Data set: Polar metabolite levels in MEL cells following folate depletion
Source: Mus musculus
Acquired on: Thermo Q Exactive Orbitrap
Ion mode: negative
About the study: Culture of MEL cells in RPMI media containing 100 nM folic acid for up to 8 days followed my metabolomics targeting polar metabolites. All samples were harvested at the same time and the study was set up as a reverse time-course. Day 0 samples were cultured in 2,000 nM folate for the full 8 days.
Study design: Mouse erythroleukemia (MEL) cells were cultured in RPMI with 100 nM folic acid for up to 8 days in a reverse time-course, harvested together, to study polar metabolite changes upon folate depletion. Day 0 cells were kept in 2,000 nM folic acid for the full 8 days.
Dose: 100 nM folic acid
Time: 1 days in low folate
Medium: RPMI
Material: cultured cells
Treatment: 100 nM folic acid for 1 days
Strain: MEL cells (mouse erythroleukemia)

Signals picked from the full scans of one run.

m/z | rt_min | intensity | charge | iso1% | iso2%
232.925 | 0.28 | 3.3e5 | - | - | -
132.057 | 0.28 | 1.2e5 | - | - | -
194.941 | 0.28 | 1.1e5 | - | - | -
154.948 | 0.28 | 1.1e5 | - | - | -
194.940 | 0.43 | 8.4e4 | - | - | -
106.041 | 0.53 | 5.0e5 | - | - | -
132.057 | 0.53 | 3.7e5 | - | - | -
107.037 | 0.53 | 2.8e5 | - | - | -
109.041 | 0.53 | 2.6e5 | - | - | -
163.063 | 0.53 | 2.2e5 | - | - | -
121.052 | 0.53 | 2.1e5 | - | - | -
145.052 | 0.53 | 2.1e5 | - | - | -
148.052 | 0.53 | 1.6e5 | - | - | -
194.941 | 0.53 | 1.5e5 | - | - | -
136.052 | 0.53 | 1.4e5 | - | - | -
173.958 | 0.53 | 1.3e5 | - | - | -
157.052 | 0.53 | 1.3e5 | - | - | -
189.079 | 0.53 | 9.7e4 | - | - | -
175.063 | 0.53 | 9.6e4 | - | - | -
134.036 | 0.53 | 9.1e4 | - | - | -
122.036 | 0.53 | 8.9e4 | - | - | -
82.041 | 0.53 | 8.5e4 | - | - | -
150.068 | 0.53 | 8.3e4 | - | - | -
174.955 | 0.53 | 8.0e4 | - | - | -
162.068 | 0.53 | 7.9e4 | - | - | -
198.079 | 0.53 | 7.9e4 | - | - | -
92.026 | 0.53 | 7.5e4 | - | - | -
130.041 | 0.53 | 7.1e4 | - | - | -
124.052 | 0.53 | 6.2e4 | - | - | -
118.041 | 0.53 | 5.6e4 | - | - | -
107.025 | 0.53 | 5.2e4 | - | - | -
138.068 | 0.53 | 5.1e4 | - | - | -
81.046 | 0.53 | 5.0e4 | - | - | -
144.057 | 0.53 | 4.7e4 | - | - | -
201.078 | 0.53 | 4.3e4 | - | - | -
179.057 | 0.53 | 3.4e4 | - | - | -
153.068 | 0.53 | 2.6e4 | - | - | -
76.970 | 0.58 | 5.3e5 | - | - | -
232.925 | 0.70 | 1.1e5 | - | - | -
125.900 | 0.82 | 5.5e4 | - | - | -
95.012 | 0.90 | 2.8e4 | - | - | -
94.984 | 0.92 | 7.2e4 | - | - | -
232.925 | 1.00 | 1.6e5 | - | - | -
215.093 | 1.00 | 2.7e4 | - | - | -
94.993 | 1.02 | 1.4e5 | - | - | -
132.057 | 1.02 | 1.3e5 | - | - | -
107.037 | 1.02 | 1.0e5 | - | - | -
121.052 | 1.02 | 5.9e4 | - | - | -
136.052 | 1.02 | 4.9e4 | - | - | -
138.068 | 1.02 | 2.6e4 | - | - | -
232.925 | 1.17 | 3.7e5 | - | - | -
154.948 | 1.17 | 1.3e5 | - | - | -
194.941 | 1.17 | 9.7e4 | - | - | -
174.955 | 1.17 | 6.1e4 | - | - | -
125.901 | 1.20 | 6.1e4 | - | - | -
76.970 | 1.24 | 5.0e5 | - | - | -
132.057 | 1.24 | 1.5e5 | - | - | -
107.037 | 1.24 | 1.1e5 | - | - | -
121.052 | 1.24 | 8.1e4 | - | - | -
148.052 | 1.24 | 7.8e4 | - | - | -
133.052 | 1.24 | 3.5e4 | - | - | -
212.094 | 1.24 | 2.8e4 | - | - | -
319.900 | 1.24 | 2.5e4 | - | - | -
146.073 | 1.24 | 2.5e4 | - | - | -
141.020 | 1.27 | 2.5e4 | - | - | -
125.900 | 1.37 | 5.7e4 | - | - | -
132.057 | 1.42 | 2.5e5 | - | - | -
154.948 | 1.42 | 2.0e5 | - | - | -
194.941 | 1.42 | 1.7e5 | - | - | -
107.037 | 1.42 | 1.6e5 | - | - | -
148.052 | 1.42 | 8.8e4 | - | - | -
94.984 | 1.42 | 6.8e4 | - | - | -
189.078 | 1.42 | 5.8e4 | - | - | -
198.079 | 1.42 | 4.3e4 | - | - | -
162.068 | 1.42 | 4.1e4 | - | - | -
135.057 | 1.42 | 2.9e4 | - | - | -
183.067 | 1.42 | 2.6e4 | - | - | -
232.925 | 1.54 | 3.4e5 | - | - | -
150.068 | 1.54 | 4.8e4 | - | - | -
389.278 | 1.57 | 1.2e5 | - | - | -
793.509 | 1.59 | 5.1e5 | 1 | 46 | -
806.505 | 1.59 | 4.7e5 | 1 | 66 | -
463.266 | 1.59 | 4.6e5 | 2 | 61 | -
832.520 | 1.59 | 4.0e5 | - | - | -
791.494 | 1.59 | 3.8e5 | 1 | 44 | -
719.493 | 1.59 | 3.8e5 | 1 | 53 | 26
771.525 | 1.59 | 2.9e5 | 1 | 55 | -
907.541 | 1.59 | 2.5e5 | 1 | 47 | -
403.755 | 1.59 | 2.4e5 | 2 | 51 | -
769.510 | 1.59 | 2.4e5 | 1 | 43 | -
416.763 | 1.59 | 2.3e5 | - | - | -
415.755 | 1.59 | 1.8e5 | 2 | 57 | -
817.509 | 1.59 | 1.8e5 | - | - | -
404.763 | 1.59 | 1.8e5 | - | - | -
402.747 | 1.59 | 1.8e5 | 2 | 38 | -
843.526 | 1.59 | 1.7e5 | 1 | 40 | -
448.243 | 1.59 | 1.6e5 | - | - | -
461.251 | 1.59 | 1.6e5 | 2 | 37 | -
388.787 | 1.59 | 1.6e5 | - | - | -
392.763 | 1.59 | 1.5e5 | 2 | 50 | -
